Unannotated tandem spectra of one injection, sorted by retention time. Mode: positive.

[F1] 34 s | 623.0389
(623.032 999);
(540.007 920);
(477.991 319);
(558.017 298);
(455.989 181);
(475.994 180);
(393.972 178);
(413.978 109);
(541.009 106);
(415.973 91);
(331.954 87);
(351.959 64);
(353.955 50);
(289.944 48);
(457.987 40);
(269.937 38);
(291.939 37)

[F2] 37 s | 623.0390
(623.032 999);
(540.007 924);
(477.991 310);
(558.017 289);
(475.993 172);
(455.987 166);
(393.971 159);
(413.976 138);
(415.975 114);
(541.008 78);
(331.955 64);
(457.984 50);
(353.954 46);
(351.961 44);
(309.951 40);
(289.943 39);
(478.986 39)

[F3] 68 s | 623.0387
(540.006 999);
(623.033 990);
(477.989 333);
(558.017 296);
(393.972 199);
(475.995 188);
(455.988 160);
(415.974 118);
(413.979 116);
(541.012 112);
(331.956 112);
(457.981 65);
(351.962 64);
(478.987 56);
(289.944 51);
(353.955 44)

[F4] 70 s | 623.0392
(623.032 999);
(540.007 876);
(477.989 362);
(558.016 313);
(393.971 204);
(475.995 167);
(455.987 136);
(415.974 117);
(413.979 110);
(541.009 92);
(331.955 61);
(351.960 60);
(457.981 52);
(559.024 38)

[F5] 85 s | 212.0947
(148.077 999);
(120.080 970);
(176.071 744);
(77.039 317);
(130.063 177);
(106.029 171);
(120.044 156);
(135.030 149);
(93.071 140);
(103.056 131);
(148.039 128);
(92.049 118);
(95.050 118);
(132.043 112);
(132.079 112);
(80.049 105);
(105.047 102);
(91.054 97);
(134.026 97);
(65.039 92);
(104.050 92);
(133.053 88);
(121.027 85);
(79.054 74);
(119.047 71);
(121.063 65);
(110.061 64);
(153.042 64)

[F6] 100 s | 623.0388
(540.007 999);
(623.032 976);
(558.017 323);
(477.991 300);
(393.973 181);
(475.994 170);
(455.988 136);
(331.955 122);
(415.975 108);
(413.978 96);
(541.007 95);
(457.983 48);
(351.962 47);
(289.944 43);
(395.967 41);
(353.956 39);
(269.940 39);
(478.984 37)

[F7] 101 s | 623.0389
(623.031 999);
(540.006 885);
(477.989 357);
(558.017 270);
(393.971 166);
(455.988 158);
(415.975 132);
(475.995 128);
(413.981 108);
(541.007 90);
(351.960 75);
(331.956 73);
(289.944 52);
(125.992 49);
(395.965 47);
(478.990 44)

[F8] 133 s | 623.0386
(623.031 999);
(540.007 910);
(477.990 319);
(558.017 272);
(475.993 203);
(393.972 189);
(455.988 159);
(541.008 107);
(413.978 101);
(415.972 97);
(331.954 71);
(351.957 58);
(457.984 48);
(289.945 45);
(333.954 39);
(478.993 39);
(353.955 39);
(373.968 39)

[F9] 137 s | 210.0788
(144.045 999);
(118.065 802);
(116.051 430);
(162.055 404);
(117.058 392);
(79.042 344);
(146.061 323);
(107.038 313);
(91.055 246);
(89.039 196);
(145.047 192);
(135.031 182);
(153.044 140);
(130.066 132);
(134.060 131);
(103.055 129);
(148.040 115);
(120.044 93);
(163.058 88);
(174.055 85);
(106.063 72);
(77.038 66);
(92.050 64);
(119.072 64);
(136.034 61);
(78.036 61);
(176.981 60);
(80.013 60)

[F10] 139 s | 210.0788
(144.045 999);
(118.066 650);
(162.055 444);
(117.057 332);
(116.050 315);
(135.032 267);
(91.055 260);
(89.039 258);
(148.039 216);
(107.035 166);
(134.060 146);
(146.061 140);
(79.043 133);
(120.044 119);
(107.048 118);
(130.066 106);
(145.050 99);
(106.063 98);
(174.056 96);
(78.034 88);
(110.060 80);
(103.053 71);
(121.050 66);
(129.044 64);
(163.061 60);
(105.055 59);
(133.053 58);
(65.040 51)

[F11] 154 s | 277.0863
(231.077 999);
(158.059 203);
(130.064 182);
(146.060 153);
(232.083 103);
(244.092 76);
(165.902 65);
(131.071 56);
(103.054 54)

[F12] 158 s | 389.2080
(389.205 999);
(146.093 254);
(166.062 108);
(178.085 89);
(244.114 81);
(164.081 67);
(196.095 65);
(185.067 55);
(112.086 54);
(184.070 53);
(371.187 48)

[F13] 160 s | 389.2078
(389.203 999);
(146.093 184);
(197.105 94);
(371.190 64);
(101.059 38);
(225.135 37);
(98.060 35);
(182.101 34);
(166.060 32);
(164.080 29);
(124.075 29);
(208.100 29);
(254.112 28);
(87.050 27);
(244.123 27);
(70.067 26);
(217.104 26);
(117.053 25);
(84.082 25);
(80.051 24);
(154.089 23);
(303.165 23);
(111.064 22);
(134.084 22);
(168.076 22);
(198.111 22);
(190.103 22);
(272.128 22)

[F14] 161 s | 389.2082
(389.203 999);
(146.092 152);
(272.126 54);
(179.095 49);
(87.044 45);
(197.105 40);
(371.192 33);
(134.082 32);
(144.069 29);
(225.134 28);
(193.105 28);
(86.063 27);
(111.056 26);
(289.150 25);
(99.043 24);
(117.054 24);
(226.116 23);
(211.118 23);
(137.029 22);
(112.073 22);
(99.064 22);
(212.124 20);
(110.067 20);
(223.062 19);
(116.070 18);
(148.076 18);
(80.052 17);
(182.066 17)

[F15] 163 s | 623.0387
(623.032 999);
(540.007 745);
(477.989 296);
(558.018 268);
(475.994 170);
(455.987 139);
(393.972 116);
(415.969 115);
(413.978 91);
(331.953 78);
(541.004 66);
(457.984 63);
(351.960 45);
(289.941 42)

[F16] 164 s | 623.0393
(623.031 999);
(540.007 832);
(477.990 299);
(558.018 290);
(475.994 215);
(393.972 175);
(455.986 136);
(413.976 106);
(541.007 101);
(415.977 99);
(331.954 55);
(351.960 53);
(289.943 52);
(329.963 45);
(457.981 44);
(559.017 44);
(290.924 38);
(395.969 37);
(373.964 37)

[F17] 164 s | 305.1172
(134.061 999);
(152.071 500);
(124.076 140);
(135.066 43);
(84.080 28);
(150.055 25);
(96.080 20)

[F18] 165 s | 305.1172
(134.060 999);
(152.070 493);
(124.077 112);
(135.063 76);
(106.065 41);
(81.059 26);
(150.054 22);
(123.070 21)

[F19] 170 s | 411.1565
(393.140 999);
(394.139 152);
(411.155 146);
(168.079 91);
(186.102 80);
(395.150 65);
(216.103 50);
(215.097 45);
(84.044 45);
(275.114 42);
(217.105 41);
(331.106 38);
(210.081 33);
(200.095 32);
(301.095 32);
(349.147 31);
(262.070 31);
(161.072 30);
(170.058 30);
(120.079 30);
(227.098 30);
(166.086 29);
(216.063 29);
(185.070 28);
(201.068 28);
(213.030 27);
(258.104 26);
(110.070 26)

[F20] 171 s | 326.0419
(210.114 999);
(279.997 726);
(233.036 700);
(261.032 575);
(246.046 560);
(308.026 487);
(207.112 456);
(84.081 420);
(110.062 346);
(295.021 333);
(260.021 273);
(232.029 243);
(265.005 205);
(86.097 204);
(87.045 204);
(70.066 200);
(120.080 193);
(264.000 191);
(279.024 178);
(166.090 176);
(86.060 166);
(326.041 165);
(101.059 160);
(84.045 156);
(152.073 151);
(138.092 144);
(92.052 138);
(309.028 133)

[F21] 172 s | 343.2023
(146.093 999);
(325.187 635);
(98.060 451);
(198.115 434);
(226.118 379);
(162.092 345);
(225.137 286);
(180.100 277);
(86.060 271);
(71.048 269);
(178.095 250);
(341.186 235);
(257.162 218);
(224.128 205);
(87.043 197);
(211.117 197);
(207.124 184);
(212.128 184);
(166.087 176);
(197.106 176);
(164.082 148);
(88.076 144);
(101.060 140);
(139.095 140);
(140.080 125);
(134.102 123)

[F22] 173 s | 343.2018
(343.198 999);
(146.093 151);
(98.060 150);
(198.112 130);
(147.095 75);
(178.098 72);
(226.113 71);
(325.192 70);
(87.045 61);
(112.073 55);
(211.114 47);
(128.082 42);
(86.061 40);
(180.100 39);
(82.064 39);
(99.062 38);
(183.073 37);
(208.098 36);
(129.102 35);
(197.111 35);
(120.081 35);
(168.112 34);
(111.058 34);
(162.092 34);
(174.059 33);
(88.076 33);
(125.082 32);
(341.181 32)

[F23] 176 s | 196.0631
(108.045 999);
(80.050 816);
(136.040 331);
(178.050 52);
(109.048 46);
(92.050 38);
(81.053 36);
(65.039 34);
(110.060 33);
(81.034 26);
(109.029 23);
(137.042 20)

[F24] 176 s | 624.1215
(622.029 999);
(540.006 111);
(385.070 56);
(477.989 33);
(558.017 33);
(403.080 29);
(447.072 29);
(429.061 28);
(475.993 23);
(270.027 21)

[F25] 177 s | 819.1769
(447.071 999);
(429.060 613);
(448.074 257);
(385.073 225);
(403.081 161);
(430.065 140);
(386.073 41);
(449.073 37);
(431.060 32);
(270.027 22);
(404.084 22);
(451.057 21);
(465.088 21)

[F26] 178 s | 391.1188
(178.050 999);
(196.061 639);
(136.039 500);
(179.053 104);
(197.064 63);
(108.045 56);
(152.071 45);
(137.043 35);
(110.060 21)

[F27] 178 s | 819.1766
(447.071 999);
(429.061 661);
(448.074 253);
(385.071 202);
(430.064 154);
(403.084 107);
(404.084 34);
(386.078 30);
(431.062 29);
(624.114 28);
(449.072 27);
(218.042 22)

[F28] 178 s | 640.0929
(445.033 999);
(383.034 700);
(427.021 605);
(444.026 535);
(446.037 297);
(401.040 193);
(384.034 126);
(428.031 122);
(178.049 102);
(463.038 84);
(426.023 82);
(382.016 73);
(443.033 71);
(267.990 65);
(218.040 64);
(374.054 60);
(447.185 60);
(196.060 56);
(442.028 53);
(251.982 50);
(213.156 48);
(384.822 48);
(347.681 47);
(269.987 45);
(464.047 44);
(493.043 43);
(447.043 40);
(381.045 38)

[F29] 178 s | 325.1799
(207.113 999);
(325.176 280);
(83.050 171);
(189.101 166);
(190.016 108);
(208.117 94);
(249.132 79);
(226.039 73);
(107.063 62);
(176.033 62);
(268.112 54);
(182.118 53);
(111.045 51);
(201.066 51);
(212.027 51);
(258.052 50);
(323.155 48);
(121.102 48);
(211.143 48)

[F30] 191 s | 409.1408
(391.126 999);
(301.094 835);
(392.130 228);
(302.096 196);
(409.136 178);
(257.103 104);
(319.104 95);
(229.108 90);
(187.051 79);
(255.085 73);
(146.024 62);
(227.093 58);
(273.096 45);
(393.130 40);
(315.105 29);
(256.094 29);
(407.190 28);
(373.118 28);
(186.067 28);
(213.079 27);
(211.098 26);
(303.097 26);
(200.084 26);
(132.068 26);
(159.054 23);
(348.138 23);
(347.138 23);
(229.062 21)

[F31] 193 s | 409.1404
(391.126 999);
(301.095 815);
(409.138 224);
(392.130 141);
(187.050 140);
(302.094 132);
(255.090 92);
(257.102 89);
(227.094 88);
(319.106 69);
(393.132 46);
(373.114 45);
(320.112 43);
(273.103 42);
(165.072 41);
(347.131 39);
(315.122 39);
(137.060 36);
(147.029 33);
(102.055 33);
(70.066 32);
(241.057 31);
(262.110 30);
(174.095 30);
(274.098 30);
(256.074 29);
(110.069 29);
(331.011 29)

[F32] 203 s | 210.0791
(108.045 999);
(80.050 561);
(136.039 529);
(192.066 97);
(109.047 58);
(92.050 56);
(110.060 49);
(81.034 44);
(93.034 28);
(164.070 25);
(109.029 22);
(137.041 21)

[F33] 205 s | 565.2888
(565.285 999);
(445.157 71);
(172.044 59);
(350.184 57);
(297.095 50);
(167.080 47)

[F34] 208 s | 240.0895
(162.056 999);
(135.031 859);
(134.060 704);
(106.065 632);
(79.042 588);
(107.037 308);
(153.042 252);
(180.064 167);
(107.068 98);
(163.058 74);
(116.048 59);
(144.080 56);
(118.067 52);
(80.048 49);
(110.056 40);
(135.063 39);
(127.055 37);
(144.046 36);
(120.080 35);
(136.036 34)

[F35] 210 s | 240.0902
(135.031 999);
(162.055 876);
(106.065 645);
(79.043 493);
(107.037 429);
(134.060 356);
(153.041 240);
(180.067 136);
(135.063 116);
(107.070 112);
(80.049 43);
(77.037 43);
(93.071 42);
(119.087 39);
(95.049 35);
(117.074 35);
(56.046 32)

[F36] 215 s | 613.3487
(613.341 999);
(292.095 262);
(214.123 60);
(205.083 48);
(303.175 47);
(341.088 44);
(298.174 38);
(314.078 38);
(167.073 37)

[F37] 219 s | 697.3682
(697.358 999);
(650.308 55);
(666.250 52);
(102.057 50);
(216.107 50);
(155.070 47)

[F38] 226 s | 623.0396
(623.032 999);
(540.006 895);
(477.990 316);
(558.017 267);
(455.989 183);
(393.970 169);
(475.993 161);
(415.972 106);
(541.008 102);
(331.957 99);
(413.977 85);
(559.018 43);
(289.943 42);
(351.959 41)

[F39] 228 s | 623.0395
(623.031 999);
(540.007 885);
(477.990 325);
(558.015 282);
(393.971 171);
(475.993 143);
(455.987 137);
(413.977 126);
(415.974 118);
(541.008 99);
(457.984 74);
(331.956 72);
(269.936 53);
(351.961 52);
(478.993 45);
(289.942 39)

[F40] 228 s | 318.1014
(123.044 999);
(136.038 266);
(124.047 225);
(227.082 207);
(301.081 172);
(283.074 130);
(165.053 101);
(83.085 74);
(196.095 70);
(108.080 64);
(255.078 64);
(208.102 61);
(137.033 54);
(154.051 53);
(199.078 52);
(91.052 50);
(179.069 50);
(150.096 47);
(180.100 47);
(257.044 46);
(103.057 44);
(137.083 44)

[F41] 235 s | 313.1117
(147.045 999);
(211.075 671);
(119.049 528);
(149.060 303);
(253.085 260);
(277.087 253);
(267.102 198);
(91.054 187);
(249.090 165);
(121.029 134);
(183.080 125);
(252.077 122);
(207.081 117);
(212.083 115);
(225.092 111);
(179.086 99);
(231.084 96);
(278.092 79);
(210.066 78);
(148.048 77);
(107.049 75);
(173.060 65);
(235.075 62);
(268.110 60);
(254.091 56);
(121.066 55);
(160.052 52);
(150.063 47)

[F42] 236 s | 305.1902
(180.102 999);
(124.076 412);
(108.080 364);
(120.082 345);
(138.091 317);
(121.089 256);
(245.165 227);
(122.095 118);
(244.119 118);
(148.077 104);
(95.086 101);
(91.054 93);
(243.114 83);
(123.068 78);
(216.133 69);
(232.127 68);
(200.144 66);
(106.066 65);
(158.103 65);
(229.141 65);
(217.174 64);
(181.106 63);
(301.116 61);
(166.084 56);
(107.073 54);
(285.130 54)

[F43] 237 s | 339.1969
(164.071 999);
(136.077 760);
(137.080 139);
(182.085 95);
(165.080 87);
(124.077 58);
(119.082 47);
(195.111 46);
(172.043 40)

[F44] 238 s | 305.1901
(180.103 999);
(108.081 526);
(124.077 358);
(120.080 329);
(138.091 273);
(121.087 235);
(162.092 165);
(245.164 155);
(95.086 129);
(166.086 123);
(107.075 121);
(67.054 90);
(181.103 77);
(167.092 71);
(122.094 67);
(106.065 65);
(217.172 65);
(134.096 63);
(243.116 58);
(110.098 47);
(203.117 46);
(163.096 46);
(244.115 46);
(136.075 45);
(231.124 44);
(96.044 42);
(152.067 40);
(81.055 35)

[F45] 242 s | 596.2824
(292.097 999);
(180.103 160);
(293.100 151);
(290.137 69);
(294.095 65);
(258.111 29);
(274.089 28);
(291.085 21)

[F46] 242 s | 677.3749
(351.084 999);
(345.174 301);
(352.082 277);
(346.180 202);
(311.085 145);
(674.348 133);
(180.102 98);
(674.303 97);
(437.233 96);
(675.255 78);
(494.227 72);
(407.124 69);
(523.153 68);
(305.184 67);
(675.169 64);
(674.861 63);
(660.305 60);
(244.129 59);
(182.086 57);
(600.075 57);
(667.520 54)

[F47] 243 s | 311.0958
(223.075 999);
(251.072 170);
(233.058 116);
(219.077 113);
(147.045 105);
(205.066 90);
(195.080 85);
(191.087 79);
(107.051 77);
(83.086 65);
(131.051 61);
(177.067 55);
(194.073 55);
(167.089 53);
(237.098 53);
(119.051 52);
(144.062 52);
(165.076 51);
(121.030 48);
(250.064 48);
(125.096 46);
(95.049 45);
(224.081 44);
(166.079 43);
(247.075 42);
(182.069 41);
(95.079 39);
(231.087 39)

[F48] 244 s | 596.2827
(292.096 999);
(180.102 132);
(293.098 111);
(290.137 67);
(294.093 40);
(274.090 37);
(443.318 25);
(472.274 24);
(560.296 24);
(209.084 22);
(126.091 21);
(292.053 21);
(317.104 21);
(473.196 21);
(259.094 20)

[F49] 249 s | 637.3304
(344.173 999);
(343.166 479);
(637.324 322);
(469.257 227);
(345.180 183);
(512.240 124);
(470.263 110);
(513.240 40);
(468.246 37);
(346.182 33);
(180.102 31);
(635.314 29)

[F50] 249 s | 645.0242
(180.102 999);
(518.140 490);
(409.148 439);
(201.124 426);
(631.272 394);
(116.074 363);
(213.129 363);
(553.097 363)

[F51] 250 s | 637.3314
(344.173 999);
(343.166 433);
(637.328 358);
(469.255 215);
(345.181 196);
(512.238 119);
(513.238 66);
(470.265 58);
(180.106 51);
(346.182 51);
(343.124 44);
(421.138 32);
(315.128 30);
(313.060 30);
(352.125 30);
(329.167 27);
(166.088 27);
(445.075 27);
(185.117 26);
(620.195 25);
(116.071 25);
(634.282 25);
(168.106 22);
(590.281 22);
(471.093 21);
(471.278 21);
(126.093 21);
(276.115 21)

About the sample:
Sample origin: Homo sapiens
Acquired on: maXis
Preparation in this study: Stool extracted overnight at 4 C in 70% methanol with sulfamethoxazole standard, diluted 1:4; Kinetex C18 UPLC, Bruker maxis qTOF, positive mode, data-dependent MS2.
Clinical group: ulcerative colitis
Material: feces
Dataset: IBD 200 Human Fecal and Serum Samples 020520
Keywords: human, fecal, IBD
